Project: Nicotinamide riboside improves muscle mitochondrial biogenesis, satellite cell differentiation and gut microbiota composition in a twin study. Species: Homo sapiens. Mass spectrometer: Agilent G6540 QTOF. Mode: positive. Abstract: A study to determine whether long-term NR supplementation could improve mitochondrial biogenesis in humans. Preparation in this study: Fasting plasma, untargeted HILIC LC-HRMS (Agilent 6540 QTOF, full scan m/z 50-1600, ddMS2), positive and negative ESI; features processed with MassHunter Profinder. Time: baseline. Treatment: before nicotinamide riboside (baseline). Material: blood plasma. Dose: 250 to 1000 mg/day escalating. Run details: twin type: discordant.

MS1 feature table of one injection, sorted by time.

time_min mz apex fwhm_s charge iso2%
1.08 803.660 4.1e2 4 - -
1.09 697.526 1.2e3 4 1 -
1.09 382.260 8.9e2 2 - -
1.09 402.214 8.4e2 2 - -
1.09 800.404 4.3e2 4 - -
1.10 713.499 9.8e2 4 1 -
1.10 707.492 8.3e2 10 1 -
1.10 488.278 7.1e2 5 - -
1.10 408.326 6.7e2 4 - -
1.10 659.514 6.7e2 6 - -
1.10 695.505 6.0e2 5 - -
1.10 195.148 5.4e2 18 - -
1.10 366.372 4.0e2 9 - -
1.10 251.184 3.7e2 5 - -
1.10 251.155 3.7e2 4 - -
1.10 652.419 3.7e2 3 - -
1.11 377.187 9.9e2 3 - -
1.11 178.159 7.9e2 7 - -
1.11 513.421 7.6e2 4 - -
1.11 829.678 6.1e2 8 1 -
1.11 279.160 5.0e2 11 - -
1.11 396.358 4.4e2 5 - -
1.11 256.175 4.3e2 4 - -
1.11 208.135 4.3e2 5 - -
1.11 498.406 4.1e2 6 - -
1.11 157.169 4.0e2 4 - -
1.11 585.479 3.7e2 8 - -
1.12 227.173 1.3e3 8 - -
1.12 426.367 4.2e2 5 - -
1.12 137.114 3.8e2 10 - -
1.13 472.304 1.1e3 4 - -
1.13 89.060 4.5e2 9 - -
1.13 325.202 4.2e2 5 - -
1.13 170.127 4.2e2 9 - -
1.13 369.346 3.9e2 7 - -
1.14 312.157 7.7e2 12 - -
1.14 164.104 6.7e2 4 - -
1.14 515.411 6.4e2 4 - -
1.14 434.781 5.1e2 6 - -
1.14 672.521 4.1e2 7 - -
1.14 358.094 3.9e2 9 - -
1.14 92.933 3.7e2 5 - -
1.15 645.496 2.1e3 4 1 -
1.15 272.187 1.8e3 4 - -
1.15 336.316 1.2e3 15 - -
1.15 378.325 8.2e2 6 - -
1.15 315.262 8.2e2 5 - -
1.15 282.278 7.5e2 17 - -
1.15 211.144 6.3e2 5 - -
1.15 688.522 5.5e2 18 - -
1.15 90.935 4.8e2 15 - -
1.15 300.203 4.5e2 11 - -
1.16 105.954 1.4e3 16 - -
1.16 116.107 8.8e2 4 - -
1.16 74.097 7.0e2 4 - -
1.16 162.128 6.5e2 23 - -
1.16 131.162 6.0e2 13 - -
1.16 195.185 3.8e2 9 - -
1.17 244.191 1.4e3 13 - -
1.17 312.325 1.1e3 37 - -
1.17 100.075 8.3e2 4 - -
1.17 262.253 6.5e2 23 - -
1.17 334.305 5.1e2 9 - -
1.17 633.500 4.2e2 4 - -
1.17 440.376 3.7e2 7 - -
1.18 302.197 1.9e3 3 - -
1.18 572.368 1.3e3 4 - -
1.18 64.016 6.3e2 9 - -
1.18 213.196 5.6e2 13 - -
1.18 346.131 4.9e2 6 - -
1.18 133.076 3.8e2 10 - -
1.19 619.480 1.9e3 4 1 -
1.19 193.141 5.5e2 8 - -
1.19 123.055 4.1e2 6 - -
1.19 590.324 3.9e2 4 - -
1.20 538.387 1.0e3 4 - -
1.20 346.260 8.7e2 4 - -
1.20 100.112 6.9e2 6 - -
1.20 322.288 6.5e2 8 - -
1.20 608.466 6.4e2 4 - -
1.20 117.102 5.0e2 8 - -
1.21 595.347 1.7e3 5 - -
1.21 566.322 1.4e3 4 1 -
1.21 606.448 9.2e2 2 - -
1.21 299.141 5.7e2 5 - -
1.21 617.466 5.6e2 4 - -
1.21 364.307 5.1e2 10 - -
1.21 282.277 4.5e2 5 - -
1.21 223.216 4.5e2 6 - -
1.22 325.199 6.3e2 7 - -
1.22 582.296 5.5e2 4 - -
1.22 633.230 5.3e2 2 - -
1.22 224.178 3.7e2 9 - -
1.23 1067.699 2.1e3 3 - -
1.23 562.327 2.0e3 4 1 -
1.23 192.139 1.7e3 14 - -
1.23 1003.706 1.6e3 3 1 -
1.23 613.255 1.4e3 4 1 27
1.23 1069.714 1.2e3 3 - -
1.23 276.196 1.2e3 13 - -
1.23 214.181 5.4e2 15 - -
1.23 306.277 3.8e2 4 - -
1.24 288.290 2.0e3 14 - -
1.24 1001.694 1.7e3 4 1 -
1.24 560.311 1.6e3 4 1 -
1.24 594.485 1.2e3 4 - -
1.24 596.352 8.4e2 4 - -
1.24 580.429 7.9e2 5 - -
1.24 532.439 5.2e2 16 - -
1.24 665.456 4.7e2 17 - -
1.24 168.120 4.6e2 2 - -
1.24 283.176 4.4e2 7 - -
1.25 258.169 2.0e3 2 - -
1.25 593.332 1.4e3 5 1 -
1.25 578.417 1.0e3 5 1 -
1.25 504.345 8.6e2 4 - -
1.25 621.271 7.1e2 4 - -
1.25 354.129 5.3e2 4 - -
1.25 141.102 5.0e2 7 - -
1.25 372.274 4.8e2 20 - -
1.25 224.129 4.5e2 6 - -
1.25 708.494 4.1e2 4 - -
1.26 591.318 1.7e3 4 1 -
1.26 227.171 1.1e3 8 - -
1.26 719.568 1.1e3 7 1 -
1.26 611.236 1.0e3 4 - -
1.26 378.322 5.6e2 8 - -
1.26 1031.702 5.1e2 4 - -
1.26 208.134 4.2e2 11 - -
1.26 148.112 3.9e2 3 - -
1.27 558.296 2.1e3 4 1 -
1.27 598.386 1.0e3 4 - -
1.27 502.327 8.8e2 7 - -
1.27 999.674 8.3e2 2 1 -
1.27 585.375 8.2e2 3 1 -
1.27 591.453 7.6e2 4 - -
1.28 717.554 1.1e3 6 1 -
1.28 466.328 9.0e2 4 - -
1.28 574.384 8.0e2 4 - -
1.28 203.065 7.0e2 5 - -
1.28 157.134 6.3e2 15 - -
1.28 619.259 5.9e2 3 - -
1.28 210.160 5.6e2 13 - -
1.28 1029.685 5.3e2 3 - -
1.28 234.223 5.0e2 6 - -
1.28 347.315 4.8e2 16 - -
1.28 208.169 4.7e2 9 - -
1.28 213.144 4.7e2 5 - -
1.28 710.206 4.4e2 10 - -
1.28 185.165 4.1e2 6 - -
1.29 590.454 1.2e3 4 - -
1.29 1037.657 1.0e3 5 - -
1.29 574.316 7.6e2 2 - -
1.29 271.165 6.6e2 4 - -
1.29 602.268 4.2e2 5 - -
1.29 462.320 4.2e2 7 - -
1.30 125.000 2.1e3 5 - -
1.30 595.257 1.4e3 3 - -
1.30 128.081 1.2e3 2 - -
1.30 566.455 1.2e3 4 - -
1.30 440.383 6.1e2 7 - -
1.30 152.070 5.1e2 4 - -
1.30 119.089 4.1e2 11 - -
1.30 1096.595 4.0e2 4 - -
1.30 406.203 3.9e2 6 - -
1.31 1013.655 2.1e3 3 1 -
1.31 229.198 6.6e2 23 - -
1.31 638.401 6.0e2 2 - -
1.31 484.409 5.5e2 7 - -
1.31 351.329 5.4e2 6 - -
1.31 601.475 4.0e2 4 - -
1.32 989.655 1.8e3 2 - -
1.32 601.264 9.6e2 5 - -
1.32 122.054 6.2e2 15 - -
1.32 365.344 5.7e2 22 - -
1.32 378.327 5.5e2 4 - -
1.32 691.535 4.5e2 5 - -
1.32 689.524 4.5e2 2 - -
1.33 272.186 1.9e3 3 - -
1.33 590.322 1.6e3 2 - -
1.33 582.293 1.3e3 2 1 -
1.33 167.093 1.0e3 2 - -
1.33 606.295 9.7e2 4 - -
1.33 590.382 6.3e2 3 - -
1.33 316.322 5.9e2 31 - -
1.33 422.347 5.4e2 13 - -
1.33 1062.658 5.1e2 4 - -
1.33 349.296 4.2e2 4 - -
1.34 136.048 1.4e3 4 - -
1.34 776.512 1.1e3 2 1 -
1.34 562.421 4.2e2 4 - -
1.35 563.331 5.0e2 4 - -
1.35 181.170 4.7e2 10 - -
1.36 172.119 2.1e3 4 - -
1.36 72.044 1.2e3 2 - -
1.36 497.420 8.5e2 3 - -
1.36 152.022 7.3e2 4 - -
1.36 1572.097 6.0e2 2 - -
1.36 537.409 5.7e2 4 - -
1.36 1059.743 4.9e2 2 - -
1.36 1101.648 4.2e2 4 - -
1.36 528.434 3.8e2 12 - -
1.36 484.380 3.7e2 4 - -
1.37 506.361 1.7e3 6 1 -
1.37 1589.048 1.3e3 3 1 88
1.37 534.353 7.9e2 6 - -
1.37 1083.668 6.7e2 2 - -
1.37 156.112 3.9e2 7 - -
1.38 672.291 2.0e3 4 - -
1.38 562.325 1.6e3 6 - -
1.38 86.096 1.2e3 2 - -
1.38 339.290 5.8e2 2 - -
1.38 231.143 4.0e2 4 - -
1.38 177.986 4.0e2 4 - -
1.39 1565.049 1.3e3 3 1 -
1.39 621.269 1.1e3 4 - -
1.39 1587.030 1.0e3 3 1 -
1.39 1085.662 8.6e2 4 - -
1.39 151.062 7.9e2 2 - -
1.39 532.338 4.5e2 9 - -
1.39 611.372 4.1e2 2 - -
1.40 682.328 1.8e3 3 - -
1.40 330.227 1.1e3 3 - -
1.40 171.149 9.2e2 3 - -
1.40 1585.016 5.5e2 2 - -
1.40 1096.610 5.3e2 3 - -
1.40 454.373 4.9e2 10 - -
1.40 702.539 4.8e2 6 - -
1.40 526.864 4.8e2 5 - -
1.41 987.639 1.3e3 3 1 -
1.41 584.263 8.7e2 3 - -
1.41 1094.603 6.5e2 2 - -
1.41 1279.916 4.8e2 6 - -
1.41 756.554 4.2e2 7 - -
1.42 1561.017 1.3e3 2 1 85
1.42 619.256 9.9e2 2 - -
1.42 257.113 6.5e2 3 - -
1.42 1055.641 6.3e2 3 - -
1.42 1277.900 5.3e2 6 - -
1.42 534.386 5.0e2 3 - -
1.42 1092.591 4.7e2 6 - -
1.44 963.640 9.9e2 3 - -
1.44 578.393 8.5e2 4 - -
1.44 1068.583 6.6e2 4 1 -
1.44 337.274 6.2e2 3 - -
1.44 1053.631 5.7e2 4 - -
1.44 255.146 3.9e2 5 - -
1.45 498.162 1.0e3 4 - -
1.45 782.967 8.5e2 4 2 -
1.45 1532.989 8.3e2 3 1 -
1.46 313.274 2.0e3 4 - -
1.46 1031.137 1.2e3 2 1 -
1.46 104.107 1.1e3 5 - -
1.46 1253.902 5.2e2 5 1 93
1.46 670.323 4.0e2 4 - -
1.47 1018.131 2.1e3 2 1 -
1.47 1508.987 1.4e3 4 1 -
1.47 534.796 5.0e2 4 - -
1.47 186.124 3.7e2 3 - -
1.48 1029.630 1.6e3 3 2 -
1.48 1044.583 1.2e3 5 1 -
1.48 770.463 7.9e2 4 2 -
1.48 1484.991 7.0e2 3 1 -
1.48 1035.641 5.9e2 5 - -
1.48 702.538 5.2e2 27 - -
1.48 1281.934 4.2e2 7 - -
1.49 595.256 1.7e3 5 1 -
1.49 540.303 7.3e2 5 - -
1.50 987.639 1.9e3 3 1 -
1.50 1011.641 1.6e3 3 1 -
1.51 1001.659 1.3e3 4 1 -
1.51 975.646 1.2e3 2 - -
1.51 208.134 1.2e3 4 - -
1.51 585.225 1.1e3 4 - -
1.51 532.283 8.7e2 3 - -
1.51 476.311 6.4e2 4 - -
1.51 999.654 6.0e2 6 - -
1.51 809.584 4.7e2 18 - -
1.51 507.367 3.9e2 3 - -
1.51 701.560 3.8e2 16 - -
1.52 504.308 9.8e2 3 1 -
1.52 1124.505 7.5e2 2 - -
1.52 629.178 5.9e2 2 - -
1.52 834.598 4.7e2 9 - -
1.52 224.176 4.6e2 9 - -
1.52 584.255 4.3e2 5 - -
1.52 372.346 4.0e2 7 - -
1.53 154.061 1.5e3 4 - -
1.53 537.536 1.2e3 10 - -
1.53 504.341 1.2e3 6 1 -
1.53 244.192 9.5e2 9 - -
1.53 574.316 9.1e2 6 1 -
1.53 480.310 8.8e2 3 - -
1.53 148.112 7.3e2 3 - -
1.53 631.175 6.3e2 3 - -
1.53 640.318 5.5e2 2 - -
1.53 365.344 5.1e2 12 - -
1.53 780.558 4.8e2 6 - -
1.53 632.181 4.1e2 5 - -
1.53 364.141 3.9e2 10 - -
1.54 492.308 1.9e3 4 - -
1.54 181.083 1.5e3 4 - -
1.54 268.155 7.1e2 4 - -
1.54 199.129 7.1e2 31 - -
1.54 195.184 5.5e2 6 - -
1.54 256.174 5.0e2 5 - -
1.54 396.360 4.1e2 7 - -
1.54 153.139 3.7e2 5 - -
1.55 159.028 7.9e2 4 - -
1.55 711.102 7.3e2 5 - -
1.55 351.267 6.3e2 3 - -
1.55 815.010 5.4e2 4 - -
1.55 709.098 5.2e2 3 - -
1.55 515.413 4.4e2 4 - -
1.55 566.569 3.7e2 2 - -
1.56 111.055 6.1e2 8 - -
1.56 538.539 5.9e2 9 - -
1.56 450.303 4.9e2 4 - -
1.57 963.641 2.1e3 4 1 18
1.57 226.179 8.8e2 8 - -
1.57 146.060 7.8e2 4 - -
1.57 168.120 5.9e2 5 - -
1.57 382.141 4.9e2 3 - -
1.58 60.080 1.8e3 3 - -
1.58 506.264 1.2e3 4 - -
1.58 257.222 7.0e2 6 - -
1.58 347.316 5.8e2 10 - -
1.58 301.118 5.2e2 4 - -
1.58 454.370 4.7e2 6 - -
1.58 340.348 4.6e2 5 - -
1.59 146.027 6.7e2 5 - -
1.59 358.093 6.2e2 16 - -
1.60 464.282 1.4e3 4 - -
1.60 385.349 5.2e2 3 - -
1.60 325.201 4.7e2 15 - -
1.60 781.555 3.8e2 10 - -
1.61 136.049 7.1e2 13 - -
1.61 243.133 6.5e2 9 - -
1.61 312.157 6.3e2 10 - -
1.62 466.292 7.9e2 2 - -
1.62 206.190 3.7e2 11 - -
1.63 540.368 6.6e2 7 - -
1.63 60.056 5.7e2 3 - -
1.63 195.149 5.5e2 9 - -
1.63 251.185 4.5e2 11 - -
1.63 369.347 4.0e2 19 - -
1.64 112.050 1.9e3 4 - -
1.64 214.180 5.4e2 13 - -
1.64 243.206 4.7e2 8 - -
1.64 301.120 4.0e2 4 - -
1.64 59.072 3.9e2 3 - -
1.65 337.142 1.2e3 13 - -
1.65 378.324 6.1e2 33 - -
1.65 193.144 6.0e2 5 - -
1.65 139.050 5.9e2 9 - -
1.65 364.307 5.0e2 18 - -
1.65 148.112 4.1e2 8 - -
1.65 472.374 3.7e2 8 - -
1.66 227.174 1.1e3 20 - -
1.66 226.179 9.3e2 6 - -
1.66 171.148 7.8e2 9 - -
1.66 246.171 4.4e2 5 - -
1.66 710.206 4.1e2 45 - -
1.66 142.122 3.8e2 4 - -
1.67 466.328 2.1e3 4 - -
1.67 557.443 5.8e2 13 - -
1.67 257.222 5.2e2 18 - -
1.68 157.134 5.8e2 17 - -
1.68 585.228 4.6e2 12 - -
1.68 675.675 4.1e2 7 - -
1.69 336.317 1.2e3 27 - -
1.69 672.525 4.5e2 27 - -
1.69 156.113 4.1e2 7 - -
1.69 230.983 3.8e2 4 - -
1.70 143.118 1.9e3 6 - -
1.70 777.690 6.4e2 4 - -
1.70 364.141 5.5e2 8 - -
1.70 467.332 5.3e2 2 - -
1.70 585.476 4.8e2 26 - -
1.70 223.217 4.2e2 7 - -
1.71 173.080 4.2e2 5 - -
1.71 174.125 3.8e2 7 - -
1.72 302.196 1.5e3 5 1 -
1.72 154.072 6.1e2 4 - -
1.72 372.346 4.3e2 6 - -
1.72 462.321 4.2e2 13 - -
1.73 440.278 9.3e2 4 - -
1.73 528.308 6.9e2 6 - -
1.73 172.098 5.1e2 13 - -
1.73 107.070 4.0e2 9 - -
1.74 485.358 1.9e3 3 1 -
1.74 311.314 1.0e3 37 - -
1.74 272.233 5.4e2 12 - -
1.75 548.277 8.6e2 4 1 -
1.75 229.198 6.0e2 14 - -
1.76 276.196 1.4e3 31 - -
1.76 524.273 1.3e3 3 - -
1.76 534.316 9.0e2 4 1 -
1.76 195.185 4.3e2 10 - -
1.76 193.141 4.2e2 7 - -
